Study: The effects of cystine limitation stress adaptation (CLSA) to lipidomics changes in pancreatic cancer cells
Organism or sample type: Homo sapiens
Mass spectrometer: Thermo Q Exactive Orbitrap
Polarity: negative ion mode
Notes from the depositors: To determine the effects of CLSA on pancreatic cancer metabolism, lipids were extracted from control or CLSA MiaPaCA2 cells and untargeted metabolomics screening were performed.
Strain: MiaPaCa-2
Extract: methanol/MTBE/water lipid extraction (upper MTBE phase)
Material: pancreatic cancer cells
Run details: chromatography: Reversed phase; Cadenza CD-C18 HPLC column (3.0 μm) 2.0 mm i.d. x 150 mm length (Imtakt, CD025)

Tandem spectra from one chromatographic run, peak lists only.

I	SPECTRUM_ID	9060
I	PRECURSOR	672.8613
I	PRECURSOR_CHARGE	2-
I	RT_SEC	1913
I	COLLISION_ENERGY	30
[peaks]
97.2627[9]
112.9867[100]
129.9767[13]
180.9739[32]
248.9606[60]
264.9498[6]
290.9485[11]
316.9478[7]
400.9240[4]
1106.9012[3]

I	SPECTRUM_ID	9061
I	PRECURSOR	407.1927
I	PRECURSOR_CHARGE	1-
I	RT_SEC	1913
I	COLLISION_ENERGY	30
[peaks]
64.0489[11]
68.8954[100]
68.8973[24]
87.0097[10]
166.9290[12]
240.8027[10]
254.9848[9]
255.0683[9]
266.9652[11]

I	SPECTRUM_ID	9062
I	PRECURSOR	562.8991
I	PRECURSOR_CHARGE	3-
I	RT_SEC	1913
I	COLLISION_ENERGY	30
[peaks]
140.4429[5]
154.9746[9]
180.9742[7]
213.1941[5]
222.9617[100]
290.9491[48]
344.1454[6]
345.5065[5]
831.3635[6]
1210.4301[6]

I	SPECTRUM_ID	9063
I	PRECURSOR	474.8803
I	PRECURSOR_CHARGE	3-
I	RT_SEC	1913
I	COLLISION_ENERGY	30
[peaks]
134.4675[81]
402.4872[76]
457.9024[83]
543.0104[84]
585.0851[100]
611.6068[86]
912.6562[85]
939.4163[94]
1119.1448[80]
1295.3490[81]

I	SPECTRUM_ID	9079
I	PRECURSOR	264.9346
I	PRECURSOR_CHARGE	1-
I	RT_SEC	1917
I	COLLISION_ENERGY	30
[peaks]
61.9883[15]
68.9958[6]
112.9867[100]
129.9767[10]

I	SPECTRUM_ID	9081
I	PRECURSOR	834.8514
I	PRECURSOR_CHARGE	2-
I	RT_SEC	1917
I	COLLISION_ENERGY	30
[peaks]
129.9769[6]
154.9747[8]
180.9737[5]
222.9619[48]
248.9605[35]
290.9488[100]
316.9485[9]
358.9366[18]
426.9260[6]
1668.1798[5]

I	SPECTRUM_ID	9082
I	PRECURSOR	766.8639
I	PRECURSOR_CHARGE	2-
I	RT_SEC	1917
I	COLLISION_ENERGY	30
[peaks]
112.9866[33]
180.9737[6]
222.9618[49]
227.7598[4]
248.9605[17]
290.9489[100]
358.9363[17]
426.9242[4]
884.2531[4]
1426.7269[4]

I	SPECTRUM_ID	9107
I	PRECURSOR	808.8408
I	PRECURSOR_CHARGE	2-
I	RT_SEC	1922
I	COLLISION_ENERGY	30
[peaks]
112.9867[78]
129.9767[18]
180.9741[39]
248.9606[100]
264.9495[7]
290.9488[15]
316.9484[36]
332.9366[14]
400.9242[14]
1360.4449[5]

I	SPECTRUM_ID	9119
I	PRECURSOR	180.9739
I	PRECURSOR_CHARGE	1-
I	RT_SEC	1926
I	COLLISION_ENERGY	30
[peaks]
112.9867[100]
136.9846[7]

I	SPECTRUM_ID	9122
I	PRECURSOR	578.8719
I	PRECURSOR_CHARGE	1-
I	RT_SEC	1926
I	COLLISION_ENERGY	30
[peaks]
65.9701[8]
92.9300[8]
102.9578[87]
112.9867[100]
154.9750[9]
157.1012[9]
213.0558[10]
222.9616[36]
238.9321[38]
366.7789[10]

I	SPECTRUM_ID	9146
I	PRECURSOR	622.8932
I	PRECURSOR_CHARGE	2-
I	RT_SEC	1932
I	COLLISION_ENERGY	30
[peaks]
92.6771[15]
97.2595[31]
97.2630[61]
112.9868[100]
129.9766[19]
146.9670[20]
180.9738[15]
246.8648[12]
248.9608[49]
1103.4250[15]

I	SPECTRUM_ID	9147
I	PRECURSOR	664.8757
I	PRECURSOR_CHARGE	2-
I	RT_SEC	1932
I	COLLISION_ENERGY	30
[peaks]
97.2608[33]
112.9867[100]
129.9768[22]
180.9741[25]
248.9609[52]
290.9485[7]
316.9484[24]
436.9734[5]
841.8327[6]
936.0176[6]

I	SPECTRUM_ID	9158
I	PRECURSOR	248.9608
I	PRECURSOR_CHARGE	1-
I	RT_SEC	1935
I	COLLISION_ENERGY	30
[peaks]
112.9867[100]

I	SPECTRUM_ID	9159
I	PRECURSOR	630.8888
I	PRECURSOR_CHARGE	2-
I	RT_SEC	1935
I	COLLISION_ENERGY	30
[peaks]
97.2612[24]
112.9868[69]
222.9618[100]
248.9606[22]
290.9489[61]
316.6828[7]
421.1472[7]
426.9198[6]
555.3715[6]
632.4776[7]

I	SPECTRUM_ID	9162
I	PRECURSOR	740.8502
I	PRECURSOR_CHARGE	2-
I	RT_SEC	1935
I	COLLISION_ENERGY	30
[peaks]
112.9867[100]
129.9768[4]
180.9740[43]
222.9612[5]
248.9606[94]
290.9482[5]
316.9484[24]
332.9378[5]
648.8782[4]
831.4831[4]

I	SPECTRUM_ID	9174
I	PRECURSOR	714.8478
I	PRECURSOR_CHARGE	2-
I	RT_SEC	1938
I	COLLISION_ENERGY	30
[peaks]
102.9578[32]
112.9868[100]
129.9764[10]
174.3996[8]
180.9738[28]
222.9621[52]
238.9321[38]
248.9609[26]
290.9488[63]
316.9487[8]

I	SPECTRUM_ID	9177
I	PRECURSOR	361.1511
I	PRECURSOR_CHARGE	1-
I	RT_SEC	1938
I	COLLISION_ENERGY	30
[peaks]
67.9027[23]
87.0094[56]
89.1068[20]
99.0462[36]
112.9868[100]
157.0124[35]
207.1640[22]
351.1393[24]

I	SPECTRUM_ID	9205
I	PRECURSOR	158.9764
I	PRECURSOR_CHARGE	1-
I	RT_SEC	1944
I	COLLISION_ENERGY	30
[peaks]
57.0344[7]
97.0669[22]
101.0254[6]
102.9898[9]
115.0775[5]
115.9218[100]
116.9220[5]
116.9295[2]
130.9846[40]

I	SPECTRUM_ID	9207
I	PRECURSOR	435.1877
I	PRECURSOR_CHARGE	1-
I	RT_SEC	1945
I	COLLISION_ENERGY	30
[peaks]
57.0343[66]
61.9882[100]
87.0094[86]
99.0460[65]
231.9316[80]
289.0278[65]
298.3493[67]
315.9295[63]
390.7035[73]
392.9095[62]

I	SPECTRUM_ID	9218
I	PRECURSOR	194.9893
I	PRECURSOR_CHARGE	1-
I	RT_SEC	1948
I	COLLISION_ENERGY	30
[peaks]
92.9299[2]
130.9936[100]
131.9970[3]
194.9896[3]

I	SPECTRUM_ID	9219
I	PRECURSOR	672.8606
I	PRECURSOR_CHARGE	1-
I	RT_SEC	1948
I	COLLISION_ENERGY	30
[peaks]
69.9403[16]
97.0966[3]
112.9867[100]
119.1388[3]
129.9764[5]
173.0775[3]
180.9740[23]
222.9616[4]
248.9606[18]
634.9777[4]

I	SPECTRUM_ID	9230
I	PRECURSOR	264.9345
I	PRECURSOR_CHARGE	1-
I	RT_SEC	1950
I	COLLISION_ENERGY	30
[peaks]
61.9883[15]
68.9958[9]
112.9867[100]
129.9768[3]
130.9939[2]
224.9988[2]

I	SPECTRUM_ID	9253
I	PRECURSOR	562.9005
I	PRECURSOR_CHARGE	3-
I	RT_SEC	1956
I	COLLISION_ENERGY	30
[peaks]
180.9734[16]
212.2661[13]
222.9617[100]
290.9489[49]
326.9557[13]
770.6868[14]
860.7015[14]
1091.8300[14]
1250.7788[16]
1443.7681[15]

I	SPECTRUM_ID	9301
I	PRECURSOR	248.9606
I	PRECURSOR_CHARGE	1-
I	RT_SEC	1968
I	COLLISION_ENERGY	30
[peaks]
112.9867[100]

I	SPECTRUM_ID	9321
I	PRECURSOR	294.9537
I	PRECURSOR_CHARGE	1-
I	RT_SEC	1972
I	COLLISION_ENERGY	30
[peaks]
59.0137[2]
61.9882[7]
125.0230[2]
130.9845[20]
158.9794[100]
159.9801[3]
230.9863[53]
254.9874[2]
274.9935[3]

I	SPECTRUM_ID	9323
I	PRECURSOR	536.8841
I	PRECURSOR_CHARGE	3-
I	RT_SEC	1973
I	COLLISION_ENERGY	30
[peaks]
112.9866[100]
129.9762[15]
180.9738[31]
206.6413[13]
248.9605[23]
300.6525[15]
941.2061[15]
956.8932[17]
1469.7925[14]
1567.9115[16]
